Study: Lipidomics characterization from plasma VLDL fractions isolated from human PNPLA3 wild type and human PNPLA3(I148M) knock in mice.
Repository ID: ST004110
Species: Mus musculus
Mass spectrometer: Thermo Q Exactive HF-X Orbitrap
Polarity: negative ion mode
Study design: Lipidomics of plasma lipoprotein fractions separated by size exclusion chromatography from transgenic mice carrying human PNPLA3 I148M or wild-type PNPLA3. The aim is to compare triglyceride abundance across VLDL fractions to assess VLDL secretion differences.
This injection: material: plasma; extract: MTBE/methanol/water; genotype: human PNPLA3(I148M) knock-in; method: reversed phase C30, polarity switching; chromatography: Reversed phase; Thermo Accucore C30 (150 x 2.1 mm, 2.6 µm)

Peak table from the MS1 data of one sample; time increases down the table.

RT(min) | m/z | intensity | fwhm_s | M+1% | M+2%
22.38 | 492.8565 | 1.3e5 | 16 | - | -
22.38 | 482.4666 | 1.0e5 | 24 | - | -
22.38 | 249.1497 | 1.0e5 | 15 | - | -
22.38 | 733.7456 | 9.5e4 | 5 | - | -
22.38 | 710.6496 | 8.9e4 | 10 | - | -
22.38 | 237.0878 | 7.4e4 | 10 | - | -
22.39 | 570.5172 | 1.2e5 | 59 | - | -
22.39 | 622.6232 | 1.1e5 | 9 | - | -
22.39 | 608.6081 | 1.0e5 | 4 | - | -
22.41 | 494.8529 | 1.1e5 | 7 | - | -
22.41 | 229.9159 | 8.8e4 | 6 | - | -
22.41 | 386.1302 | 8.7e4 | 10 | - | -
22.41 | 477.2221 | 7.8e4 | 5 | - | -
22.42 | 947.9378 | 1.1e5 | 17 | - | -
22.42 | 793.6295 | 1.1e5 | 25 | - | -
22.42 | 594.5923 | 8.4e4 | 8 | - | -
22.42 | 301.5269 | 7.9e4 | 7 | - | -
22.42 | 763.6060 | 7.5e4 | 7 | - | -
22.42 | 714.6239 | 6.9e4 | 9 | - | -
22.42 | 327.0929 | 6.8e4 | 6 | - | -
22.44 | 506.8723 | 9.2e4 | 21 | - | -
22.44 | 594.9642 | 8.6e4 | 15 | - | -
22.44 | 458.3920 | 7.8e4 | 6 | - | -
22.45 | 300.9762 | 1.1e5 | 90 | - | -
22.45 | 264.0951 | 7.2e4 | 9 | - | -
22.47 | 276.1037 | 9.0e4 | 11 | - | -
22.48 | 919.9066 | 1.5e5 | 17 | - | -
22.48 | 249.0139 | 1.2e5 | 7 | - | -
22.48 | 656.8857 | 1.2e5 | 12 | - | -
22.48 | 248.8265 | 9.6e4 | 16 | - | -
22.48 | 215.1284 | 6.8e4 | 9 | - | -
22.49 | 249.2134 | 1.1e5 | 7 | - | -
22.49 | 678.6862 | 8.3e4 | 13 | - | -
22.51 | 544.9669 | 8.6e4 | 10 | - | -
22.51 | 606.8483 | 8.2e4 | 10 | - | -
22.52 | 836.8151 | 1.5e5 | 41 | - | -
22.52 | 572.8876 | 1.2e5 | 22 | - | -
22.52 | 650.6551 | 1.1e5 | 13 | - | -
22.52 | 733.7460 | 8.2e4 | 7 | - | -
22.52 | 486.9516 | 8.0e4 | 10 | - | -
22.52 | 471.1459 | 5.4e4 | 6 | - | -
22.54 | 248.7308 | 1.6e5 | 18 | - | -
22.54 | 654.6112 | 1.0e5 | 16 | - | -
22.54 | 496.4829 | 9.0e4 | 6 | - | -
22.54 | 572.8222 | 8.7e4 | 5 | - | -
22.55 | 470.9135 | 9.6e4 | 8 | - | -
22.55 | 239.1292 | 8.5e4 | 12 | - | -
22.55 | 552.5453 | 6.6e4 | 5 | - | -
22.57 | 236.1056 | 1.5e5 | 41 | - | -
22.57 | 864.8473 | 1.2e5 | 16 | - | -
22.57 | 247.0941 | 1.2e5 | 35 | - | -
22.57 | 613.5662 | 1.2e5 | 39 | - | -
22.57 | 378.9187 | 1.2e5 | 4 | - | -
22.57 | 249.1498 | 1.1e5 | 7 | - | -
22.58 | 536.8643 | 2.0e5 | 73 | - | -
22.58 | 458.8949 | 1.2e5 | 59 | - | -
22.58 | 249.1182 | 1.1e5 | 49 | - | -
22.58 | 269.1400 | 1.0e5 | 21 | - | -
22.58 | 230.0415 | 9.2e4 | 165 | - | -
22.58 | 323.0364 | 8.1e4 | 6 | - | -
22.60 | 681.6405 | 1.3e5 | 79 | - | -
22.60 | 247.7948 | 1.1e5 | 21 | - | -
22.60 | 329.1585 | 8.6e4 | 4 | - | -
22.60 | 290.1109 | 7.5e4 | 7 | - | -
22.63 | 585.5352 | 1.2e5 | 37 | - | -
22.63 | 250.1599 | 9.6e4 | 26 | - | -
22.63 | 494.8534 | 8.1e4 | 3 | - | -
22.64 | 863.8436 | 1.8e5 | 21 | - | -
22.64 | 798.6074 | 1.5e5 | 21 | - | -
22.64 | 557.5036 | 1.5e5 | 34 | - | -
22.64 | 497.4402 | 1.1e5 | 18 | - | -
22.66 | 626.5800 | 1.2e5 | 8 | - | -
22.66 | 508.8941 | 1.1e5 | 32 | - | -
22.66 | 641.5980 | 1.1e5 | 41 | - | -
22.66 | 456.8983 | 1.0e5 | 24 | - | -
22.67 | 498.7858 | 1.9e5 | 5 | - | -
22.67 | 506.8727 | 9.2e4 | 10 | - | -
22.68 | 524.5136 | 1.6e5 | 8 | - | -
22.68 | 598.5487 | 1.5e5 | 30 | - | -
22.70 | 273.1207 | 1.3e5 | 76 | - | -
22.70 | 213.0989 | 1.2e5 | 6 | - | -
22.70 | 892.8771 | 1.1e5 | 11 | - | -
22.70 | 246.9775 | 9.2e4 | 26 | - | -
22.70 | 255.1100 | 6.8e4 | 6 | - | -
22.71 | 567.5371 | 1.9e5 | 10 | - | -
22.71 | 334.9977 | 1.5e5 | 8 | - | -
22.71 | 383.3535 | 1.5e5 | 25 | - | -
22.71 | 535.9361 | 1.4e5 | 8 | - | -
22.71 | 365.1353 | 1.4e5 | 21 | - | -
22.71 | 705.7145 | 1.3e5 | 40 | - | -
22.71 | 257.1257 | 1.3e5 | 27 | - | -
22.71 | 553.5224 | 1.3e5 | 4 | - | -
22.71 | 262.1239 | 1.3e5 | 16 | - | -
22.71 | 733.7454 | 1.3e5 | 16 | - | -
22.71 | 680.6655 | 1.3e5 | 10 | - | -
22.73 | 565.5573 | 2.0e5 | 10 | - | -
22.73 | 367.9072 | 2.0e5 | 9 | - | -
22.73 | 376.9041 | 1.9e5 | 5 | - | -
22.73 | 579.5734 | 1.8e5 | 9 | - | -
22.73 | 713.6213 | 1.8e5 | 33 | - | -
